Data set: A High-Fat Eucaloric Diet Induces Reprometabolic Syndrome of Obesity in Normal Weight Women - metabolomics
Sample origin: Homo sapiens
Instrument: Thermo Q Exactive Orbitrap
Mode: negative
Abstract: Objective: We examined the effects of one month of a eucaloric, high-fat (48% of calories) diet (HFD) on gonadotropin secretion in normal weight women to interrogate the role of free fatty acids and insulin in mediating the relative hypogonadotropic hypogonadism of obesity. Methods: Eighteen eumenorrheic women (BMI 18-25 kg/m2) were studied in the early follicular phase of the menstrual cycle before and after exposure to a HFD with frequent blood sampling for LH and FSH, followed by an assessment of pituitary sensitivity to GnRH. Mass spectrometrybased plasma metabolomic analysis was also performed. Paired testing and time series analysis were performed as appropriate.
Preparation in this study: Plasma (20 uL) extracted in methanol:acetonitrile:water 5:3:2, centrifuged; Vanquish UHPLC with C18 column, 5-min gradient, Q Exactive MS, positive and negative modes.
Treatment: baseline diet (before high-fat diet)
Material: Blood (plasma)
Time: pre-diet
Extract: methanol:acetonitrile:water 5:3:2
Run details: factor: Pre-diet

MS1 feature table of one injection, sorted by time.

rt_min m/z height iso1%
3.40 269.249 4.8e4 -
3.40 195.067 1.4e5 -
3.40 294.111 6.6e4 -
3.41 149.054 1.0e5 -
3.41 116.934 7.4e4 -
3.41 593.479 2.5e5 42
3.41 80.000 9.4e4 -
3.42 267.111 1.3e5 -
3.43 201.097 8.8e4 -
3.43 117.931 6.2e4 -
3.43 115.039 5.2e4 -
3.43 93.027 1.6e5 -
3.43 96.044 7.8e4 -
3.45 117.044 1.7e5 -
3.45 495.406 1.3e5 -
3.45 190.062 9.8e4 -
3.45 153.030 6.5e4 -
3.45 79.029 2.1e5 -
3.45 176.046 1.4e5 -
3.45 94.028 1.4e5 -
3.45 76.986 7.0e4 -
3.45 89.023 6.1e4 -
3.45 126.066 6.0e4 -
3.45 842.585 5.7e4 -
3.46 241.084 2.1e5 -
3.46 151.050 1.5e5 -
3.46 168.031 1.2e5 -
3.46 140.024 1.1e5 -
3.46 147.055 7.8e4 -
3.46 149.035 6.7e4 -
3.47 123.030 3.0e5 -
3.47 156.031 2.0e5 -
3.47 144.019 2.0e5 -
3.47 142.015 9.8e4 -
3.47 157.015 8.8e4 -
3.47 129.019 7.5e4 -
3.47 112.014 7.2e4 -
3.48 445.372 1.0e5 -
3.48 207.042 5.8e4 -
3.48 178.081 5.6e4 -
3.48 70.816 8.8e4 -
3.49 343.286 6.9e4 -
3.49 150.049 5.0e4 -
3.49 757.657 1.3e5 -
3.49 381.313 8.4e4 -
3.49 92.013 6.6e4 -
3.50 191.057 4.1e5 -
3.50 67.029 2.9e5 -
3.50 199.062 1.8e5 -
3.50 351.252 1.7e5 -
3.50 100.039 1.6e5 -
3.50 270.111 1.6e5 -
3.50 135.038 1.4e5 -
3.50 212.069 1.4e5 -
3.50 615.567 1.2e5 -
3.50 206.076 1.1e5 -
3.50 402.313 1.0e5 -
3.50 319.143 9.9e4 -
3.50 159.050 8.9e4 -
3.50 284.127 8.7e4 -
3.50 192.088 8.7e4 -
3.50 211.081 7.6e4 -
3.50 96.044 5.4e4 -
3.50 164.046 3.5e5 -
3.50 309.280 3.1e5 30
3.50 131.043 3.1e5 -
3.50 134.054 3.0e5 -
3.50 176.057 2.5e5 -
3.50 189.089 1.7e5 -
3.50 267.100 1.2e5 -
3.50 213.078 1.0e5 -
3.50 115.039 6.7e4 -
3.50 180.041 6.5e4 -
3.52 105.019 6.3e4 -
3.52 128.009 6.3e4 -
3.53 106.047 7.0e4 -
3.54 147.075 8.4e4 -
3.54 236.094 7.3e4 -
3.54 212.077 7.1e4 -
3.54 129.032 5.7e4 -
3.54 861.551 8.9e4 -
3.54 688.582 7.7e4 -
3.54 403.325 6.9e4 -
3.54 66.016 6.7e4 -
3.54 254.080 6.5e4 -
3.54 168.077 5.0e4 -
3.55 197.057 2.9e5 -
3.55 102.008 2.4e5 -
3.55 106.003 1.7e5 -
3.55 80.000 1.6e5 -
3.55 114.008 1.5e5 -
3.55 107.011 1.4e5 -
3.55 103.016 1.4e5 -
3.55 473.385 1.3e5 -
3.55 397.369 1.2e5 -
3.55 141.029 1.1e5 -
3.55 776.545 9.8e4 -
3.55 779.570 9.7e4 -
3.55 744.556 8.0e4 -
3.55 82.016 7.7e4 -
3.55 816.577 7.7e4 -
3.55 273.111 6.9e4 -
3.55 79.016 6.6e4 -
3.55 852.574 6.3e4 -
3.55 551.363 6.1e4 -
3.55 240.100 4.2e5 -
3.55 118.003 4.1e5 -
3.55 266.116 3.9e5 -
3.55 187.062 3.8e5 -
3.55 174.041 3.7e5 -
3.55 132.038 3.7e5 -
3.55 226.084 3.5e5 -
3.55 160.051 3.5e5 -
3.55 229.084 3.3e5 -
3.55 200.057 3.2e5 -
3.55 133.014 3.1e5 -
3.55 145.014 3.0e5 -
3.55 243.100 3.0e5 -
3.55 163.025 2.7e5 -
3.55 251.105 2.7e5 -
3.55 136.014 2.6e5 -
3.55 224.094 2.6e5 -
3.55 279.111 2.5e5 -
3.55 278.116 2.5e5 -
3.55 115.029 2.4e5 -
3.55 185.057 2.4e5 -
3.55 176.093 2.3e5 -
3.55 305.127 2.1e5 -
3.55 293.127 2.0e5 -
3.55 160.070 2.0e5 -
3.55 249.089 1.8e5 -
3.55 227.068 1.8e5 -
3.55 276.100 1.8e5 -
3.55 235.074 1.6e5 -
3.55 151.025 1.6e5 -
3.55 208.062 1.6e5 -
3.55 332.138 1.5e5 -
3.55 132.030 1.5e5 -
3.55 253.096 1.5e5 -
3.55 226.073 1.5e5 -
3.55 292.132 1.4e5 -
3.55 203.057 1.4e5 -
3.55 242.105 1.4e5 -
3.55 183.042 1.4e5 -
3.55 307.143 1.3e5 -
3.55 262.085 1.3e5 -
3.55 244.084 1.3e5 -
3.55 144.030 1.3e5 -
3.55 253.084 1.3e5 -
3.55 268.132 1.2e5 -
3.55 229.121 1.2e5 -
3.55 217.073 1.2e5 -
3.55 230.068 1.2e5 -
3.55 204.052 1.2e5 -
3.55 93.019 1.1e5 -
3.55 317.127 1.1e5 -
3.55 145.059 1.0e5 -
3.55 202.037 9.5e4 -
3.55 221.058 9.4e4 -
3.55 245.116 9.2e4 -
3.55 96.019 9.0e4 -
3.55 187.037 7.9e4 -
3.55 334.154 7.3e4 -
3.55 190.109 6.6e4 -
3.55 701.536 6.6e4 -
3.55 147.038 6.5e4 -
3.55 111.038 6.5e4 -
3.55 842.586 6.5e4 -
3.55 277.184 6.2e4 -
3.55 271.095 6.2e4 -
3.55 294.111 6.1e4 -
3.55 163.098 5.8e4 -
3.56 106.036 4.0e5 -
3.56 84.021 1.1e5 -
3.57 83.026 1.0e5 -
3.57 127.014 1.0e5 -
3.58 258.100 5.3e4 -
3.58 231.089 5.8e4 -
3.59 291.112 1.8e5 -
3.59 144.043 1.6e5 -
3.59 172.026 1.4e5 -
3.59 344.138 8.2e4 -
3.59 157.015 7.2e4 -
3.59 259.095 6.4e4 -
3.59 89.013 4.2e5 -
3.59 223.073 4.2e5 -
3.59 182.046 4.0e5 -
3.59 214.073 3.8e5 -
3.59 238.085 3.2e5 -
3.59 187.081 2.5e5 -
3.59 181.051 1.8e5 -
3.59 162.041 1.8e5 -
3.59 159.999 1.4e5 -
3.59 212.057 1.4e5 -
3.59 213.053 1.3e5 -
3.59 167.020 1.3e5 -
3.59 171.030 1.3e5 -
3.59 168.031 1.1e5 -
3.59 149.009 9.7e4 -
3.59 160.025 9.1e4 -
3.59 137.082 8.5e4 -
3.59 148.025 8.2e4 -
3.59 109.998 7.7e4 -
3.59 284.127 7.3e4 -
3.59 128.009 6.7e4 -
3.59 140.009 6.4e4 -
3.59 160.014 5.5e4 -
3.60 133.040 3.5e5 -
3.60 123.019 3.0e5 -
3.60 158.054 2.6e5 -
3.60 250.085 1.9e5 -
3.60 133.998 1.4e5 -
3.60 154.040 1.3e5 -
3.60 153.030 9.9e4 -
3.60 149.054 9.0e4 -
3.61 116.941 5.6e4 -
3.62 106.036 4.4e5 -
3.62 119.024 3.4e5 -
3.62 228.100 2.8e5 -
3.62 165.041 2.2e5 -
3.62 158.035 2.2e5 -
3.62 119.048 2.1e5 -
3.62 164.065 1.7e5 -
3.62 162.030 1.5e5 -
3.62 214.092 1.5e5 -
3.62 108.046 1.5e5 -
3.62 189.041 1.4e5 -
3.62 224.069 1.3e5 -
3.62 117.027 1.1e5 -
3.62 594.376 9.0e4 -
3.62 194.047 8.5e4 -
3.62 184.026 7.9e4 -
3.62 107.046 7.5e4 -
3.62 107.031 7.3e4 -
3.62 154.025 6.8e4 -
3.62 129.032 6.7e4 -
3.62 225.053 6.6e4 -
3.63 119.043 1.9e5 -
3.63 268.095 1.4e5 -
3.63 277.096 1.1e5 -
3.63 236.069 7.8e4 -
3.63 239.069 1.1e5 -
3.63 106.028 9.3e4 -
3.63 137.071 7.6e4 -
3.63 254.080 6.9e4 -
3.63 294.111 6.1e4 -
3.63 213.097 6.1e4 -
3.64 201.041 6.8e4 -
3.64 116.914 6.7e4 -
3.64 195.042 6.2e4 -
3.64 242.080 5.6e4 -
3.64 160.087 5.3e4 -
3.65 177.041 1.9e5 -
3.65 121.014 1.3e5 -
3.65 103.016 1.3e5 -
3.65 77.013 1.0e5 -
3.65 109.003 1.9e5 -
3.65 121.998 1.4e5 -
3.65 121.003 1.3e5 -
3.65 259.095 6.9e4 -
3.65 100.925 6.5e4 -
3.65 201.052 6.4e4 -
3.65 157.015 6.1e4 -
3.66 265.096 1.5e5 -
3.66 246.100 9.9e4 -
3.66 171.042 9.1e4 -
3.66 190.036 8.7e4 -
3.66 180.041 8.2e4 -
3.66 296.127 7.8e4 -
3.66 852.575 7.6e4 -
3.66 149.035 7.2e4 -
3.66 744.556 7.0e4 -
3.66 257.080 6.5e4 -
3.66 215.094 6.2e4 -
3.66 207.088 5.6e4 -
3.66 244.096 5.1e4 -
3.67 158.975 1.6e5 -
3.67 220.084 6.0e4 -
3.67 115.039 4.6e4 -
3.68 138.030 3.2e5 -
3.68 135.019 2.0e5 -
3.68 175.025 1.4e5 -
3.68 116.893 9.0e4 -
3.68 277.004 7.1e4 -
3.68 453.271 5.3e4 -
3.68 238.110 5.2e4 -
3.69 65.997 4.2e5 -
3.69 141.020 4.0e5 -
3.69 148.014 1.3e5 -
3.69 311.296 1.1e5 -
3.69 139.014 7.5e4 -
3.69 116.940 7.4e4 -
3.69 162.054 6.9e4 -
3.69 185.074 5.4e4 -
3.69 109.022 5.3e4 -
3.69 116.923 4.2e5 -
3.69 72.992 1.7e5 -
3.69 262.988 6.8e4 -
3.69 779.571 6.7e4 -
3.69 140.009 5.9e4 -
3.70 248.080 1.2e5 -
3.70 151.070 7.2e4 -
3.70 107.031 7.1e4 -
3.70 778.559 6.2e4 -
3.70 271.095 5.7e4 -
3.71 238.093 9.0e4 -
3.71 149.009 7.5e4 -
3.71 150.030 4.4e5 -
3.71 264.101 3.3e5 -
3.71 173.065 2.4e5 -
3.71 182.950 2.2e5 -
3.71 222.078 2.0e5 -
3.71 185.046 1.9e5 -
3.71 156.944 1.8e5 -
3.71 209.058 1.7e5 -
3.71 168.031 1.5e5 -
3.71 198.042 1.5e5 -
3.71 205.966 1.4e5 -
3.71 140.939 1.3e5 -
3.71 167.035 1.3e5 -
3.71 126.030 1.3e5 -
3.71 142.015 1.2e5 -
3.71 290.116 1.1e5 -
3.71 216.052 1.0e5 -
3.71 185.065 9.7e4 -
3.71 202.036 9.2e4 -
3.71 152.082 9.2e4 -
3.71 221.058 9.0e4 -
3.71 176.065 8.7e4 -
3.71 294.111 7.2e4 -
3.71 309.122 7.1e4 -
3.71 112.014 7.0e4 -
3.71 320.138 6.7e4 -
3.71 296.127 6.4e4 -
3.71 215.057 6.3e4 -
3.72 132.922 2.0e5 -
3.72 174.933 9.0e4 -
3.72 76.986 6.6e4 -
3.72 106.048 5.7e4 -
3.72 168.077 5.4e4 -
3.73 106.037 2.4e5 -
3.73 92.013 7.8e4 -
3.73 142.943 6.3e4 -
3.73 113.071 4.7e4 -
3.74 66.016 6.2e4 -
3.74 96.044 5.3e4 -
3.74 671.351 6.2e4 -
3.75 346.993 4.2e5 -
3.75 885.551 3.4e5 64
3.75 201.957 1.4e5 -
3.75 134.893 1.3e5 -
3.75 861.551 1.1e5 -
3.75 185.074 8.9e4 -
3.75 178.066 8.3e4 -
3.75 403.325 6.9e4 -
3.75 227.202 6.8e4 -
3.75 207.088 6.8e4 -
3.75 139.061 6.0e4 -
3.75 365.219 5.9e4 -
3.75 688.582 5.6e4 -
3.75 160.087 5.5e4 -
3.75 253.217 5.4e4 -
3.75 594.376 5.3e4 -
3.75 535.408 5.0e4 -
3.75 700.530 2.2e5 -
3.75 194.049 2.1e5 -
3.75 288.073 1.7e5 -
3.75 898.492 1.5e5 68
3.75 922.492 1.0e5 60
3.75 151.070 7.0e4 -
3.75 745.559 6.8e4 -
3.75 848.476 6.3e4 -
3.75 169.061 4.3e4 -
3.76 595.495 2.4e5 37
3.76 93.399 6.6e4 -
3.76 124.058 5.8e4 -
3.76 161.913 5.6e4 -
3.76 91.841 4.4e4 -
3.77 792.577 4.3e5 50
3.77 818.592 2.7e5 46
3.77 890.593 2.1e5 54
3.77 744.556 1.4e5 -
3.77 806.592 1.1e5 -
3.77 701.534 9.8e4 -
3.77 748.529 5.7e4 -
3.77 96.066 5.6e4 -
3.77 722.514 5.5e4 -
3.77 844.608 5.2e4 -
3.77 816.577 3.9e5 51
3.77 160.935 3.8e5 -
3.77 871.692 6.4e4 -
3.77 857.676 6.2e4 64
3.77 94.508 6.2e4 -
3.78 256.846 3.7e5 -
3.78 876.577 2.3e5 54
3.78 351.203 1.7e5 -
3.78 257.847 8.4e4 -
3.78 201.906 8.1e4 -
3.78 164.034 7.5e4 -
3.78 185.915 7.4e4 -
